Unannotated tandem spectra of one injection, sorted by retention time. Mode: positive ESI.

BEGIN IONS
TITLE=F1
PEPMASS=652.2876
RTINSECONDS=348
254.118 163
267.064 47
369.131 999
370.135 213
END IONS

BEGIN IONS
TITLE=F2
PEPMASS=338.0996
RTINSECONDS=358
121.025 72
153.018 136
154.134 57
161.132 60
192.942 65
264.066 65
284.052 72
285.074 84
296.083 92
306.074 73
310.072 121
313.097 114
336.221 78
338.102 999
END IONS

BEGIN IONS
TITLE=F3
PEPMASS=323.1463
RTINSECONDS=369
105.033 136
224.107 162
255.052 192
270.076 999
281.079 941
282.082 211
290.083 52
299.090 130
323.147 862
END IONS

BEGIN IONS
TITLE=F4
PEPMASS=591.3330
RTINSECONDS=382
134.058 217
181.087 665
196.112 999
197.116 241
224.108 213
238.158 189
265.084 273
266.154 821
284.165 687
308.177 189
349.142 313
351.120 316
369.135 260
591.333 978
END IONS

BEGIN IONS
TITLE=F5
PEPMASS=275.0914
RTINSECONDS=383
205.050 227
217.050 79
218.058 46
233.081 999
234.084 130
275.091 119
END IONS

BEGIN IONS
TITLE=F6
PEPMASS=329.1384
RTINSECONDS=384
175.039 66
217.086 115
227.070 446
229.085 87
239.070 77
241.051 69
245.081 627
246.084 116
271.096 97
285.112 67
287.125 67
297.112 60
327.158 367
329.139 999
END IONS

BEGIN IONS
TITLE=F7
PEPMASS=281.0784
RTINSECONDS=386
121.026 81
134.058 211
154.092 59
192.079 69
192.143 60
194.092 65
203.183 58
218.097 63
224.111 66
234.124 77
235.134 120
236.146 92
248.113 65
281.080 999
END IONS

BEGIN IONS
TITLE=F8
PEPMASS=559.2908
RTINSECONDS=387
95.049 349
229.085 261
244.059 489
272.054 661
273.061 751
274.067 468
294.282 356
312.287 238
397.202 366
499.271 999
500.273 289
556.217 364
557.218 248
559.291 524
END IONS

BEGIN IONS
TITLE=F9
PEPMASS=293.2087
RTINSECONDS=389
107.085 16
111.115 25
121.029 26
134.058 18
147.119 16
229.088 14
251.069 280
252.073 25
264.266 21
269.073 45
273.082 14
275.196 40
276.201 14
293.209 999
END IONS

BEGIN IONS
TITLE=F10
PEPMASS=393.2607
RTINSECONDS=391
91.052 26
121.027 40
229.086 27
303.359 24
326.074 25
333.145 23
336.016 30
350.152 30
354.132 36
373.235 130
374.239 28
382.110 42
391.246 104
393.260 999
END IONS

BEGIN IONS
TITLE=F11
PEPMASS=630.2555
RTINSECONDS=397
161.131 280
181.085 305
203.072 301
214.120 345
245.115 573
291.106 525
313.140 280
361.237 297
389.227 583
395.150 999
395.653 414
402.143 351
508.200 487
508.703 443
END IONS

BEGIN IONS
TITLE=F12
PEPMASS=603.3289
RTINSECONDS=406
281.078 107
291.193 999
292.196 172
313.148 57
335.132 79
346.104 60
349.139 67
END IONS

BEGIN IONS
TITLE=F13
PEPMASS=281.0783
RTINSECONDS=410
133.065 188
138.057 51
154.939 39
181.089 77
182.095 55
183.074 56
184.111 60
205.092 42
213.049 59
214.085 49
234.126 46
258.079 62
266.153 283
281.079 999
END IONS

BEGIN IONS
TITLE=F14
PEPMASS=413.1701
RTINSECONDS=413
136.075 112
145.064 76
161.096 66
164.070 999
165.072 89
181.073 181
182.080 304
187.076 98
232.095 67
248.129 348
413.170 406
END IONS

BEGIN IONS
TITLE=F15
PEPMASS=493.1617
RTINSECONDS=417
208.114 24
237.222 38
250.158 24
251.066 101
265.084 202
266.089 32
266.153 64
267.160 44
290.190 24
476.215 47
490.181 31
490.343 344
491.347 94
493.163 999
END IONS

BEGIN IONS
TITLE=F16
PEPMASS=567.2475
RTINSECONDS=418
181.089 260
257.080 999
258.078 234
259.094 303
288.086 173
313.142 786
335.123 253
336.131 269
495.190 749
496.193 347
509.204 177
511.221 655
512.223 176
567.247 963
END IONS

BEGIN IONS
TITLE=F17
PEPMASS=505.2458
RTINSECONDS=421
181.086 32
196.111 37
200.110 29
222.089 127
223.092 28
259.094 50
266.152 53
281.079 79
306.145 234
307.151 37
337.273 124
363.292 38
503.182 26
505.247 999
END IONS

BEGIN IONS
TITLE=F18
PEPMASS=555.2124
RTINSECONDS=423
213.054 503
244.060 379
272.056 805
273.061 234
274.070 579
298.070 137
310.107 284
313.144 135
324.124 488
325.128 196
338.103 321
552.199 257
553.215 182
555.213 999
END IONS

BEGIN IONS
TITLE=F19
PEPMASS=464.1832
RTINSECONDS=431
121.029 55
123.117 89
149.130 49
159.118 62
200.107 105
222.089 147
248.129 49
265.083 807
266.086 189
299.157 52
412.234 49
457.190 103
458.189 51
464.184 999
END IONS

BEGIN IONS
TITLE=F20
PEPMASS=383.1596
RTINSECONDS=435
134.059 999
135.062 117
145.065 95
152.071 80
187.072 86
218.118 525
219.121 100
232.100 64
257.136 101
313.146 97
363.265 59
381.168 357
381.278 155
383.160 214
END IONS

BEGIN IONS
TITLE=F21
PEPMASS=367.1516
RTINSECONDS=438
120.045 48
125.095 27
240.064 17
242.042 17
258.078 19
265.083 87
286.069 81
310.069 23
312.084 50
324.128 27
340.119 34
355.145 15
365.264 28
367.153 999
END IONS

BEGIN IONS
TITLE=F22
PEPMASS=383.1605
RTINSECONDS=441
134.059 744
135.061 87
159.080 95
161.095 336
186.055 97
187.076 225
188.075 66
189.164 63
232.097 999
233.099 137
313.144 177
363.273 142
381.278 219
383.160 108
END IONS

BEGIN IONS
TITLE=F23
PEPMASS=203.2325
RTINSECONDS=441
81.090 79
95.110 146
105.096 90
109.129 175
119.116 219
121.132 99
123.149 97
133.136 201
135.151 58
147.155 308
149.171 96
161.174 114
175.193 44
203.233 999
END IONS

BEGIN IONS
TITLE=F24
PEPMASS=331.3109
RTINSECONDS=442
81.052 804
81.093 107
95.112 89
107.113 112
111.069 669
129.085 85
135.153 73
163.187 146
169.127 111
203.233 90
243.236 999
244.239 163
273.147 316
331.307 287
END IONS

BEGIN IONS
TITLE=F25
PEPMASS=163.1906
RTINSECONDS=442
79.075 70
81.091 308
93.092 33
95.110 83
107.113 683
108.116 29
135.152 35
163.191 999
END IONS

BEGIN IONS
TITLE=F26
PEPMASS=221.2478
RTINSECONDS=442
107.113 118
109.130 103
119.116 181
121.132 143
123.148 121
133.135 185
135.152 258
147.156 209
149.170 138
161.172 104
163.190 123
203.232 999
204.237 121
221.247 719
END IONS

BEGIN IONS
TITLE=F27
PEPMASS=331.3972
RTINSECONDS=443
81.072 312
111.101 104
189.116 68
217.127 327
217.163 115
218.131 73
231.150 177
243.299 444
273.218 999
274.224 299
275.227 65
329.310 497
329.345 114
331.395 132
END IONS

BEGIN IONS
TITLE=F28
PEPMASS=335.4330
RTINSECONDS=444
79.095 316
81.112 999
93.118 402
105.123 233
107.139 285
119.149 478
121.163 265
123.142 181
133.169 213
147.192 251
159.199 223
173.187 165
314.341 203
333.346 153
END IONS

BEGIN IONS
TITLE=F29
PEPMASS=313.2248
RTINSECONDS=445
187.087 28
201.106 27
203.087 43
215.090 70
215.126 48
229.109 39
229.144 41
243.165 30
245.146 33
257.147 232
258.151 34
259.162 35
271.167 157
313.226 999
END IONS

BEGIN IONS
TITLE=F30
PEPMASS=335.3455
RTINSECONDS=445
79.075 79
81.090 227
93.094 54
95.110 127
97.089 40
109.130 101
119.116 63
123.149 40
133.136 55
135.150 59
171.157 43
272.220 42
333.327 154
335.345 999
END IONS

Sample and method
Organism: Citrus sinensis
MS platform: maXis 4G
Preparation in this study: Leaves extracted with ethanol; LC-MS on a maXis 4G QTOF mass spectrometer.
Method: maXis 4G LC-MS
Material: leaf
Extract: ethanol
Study: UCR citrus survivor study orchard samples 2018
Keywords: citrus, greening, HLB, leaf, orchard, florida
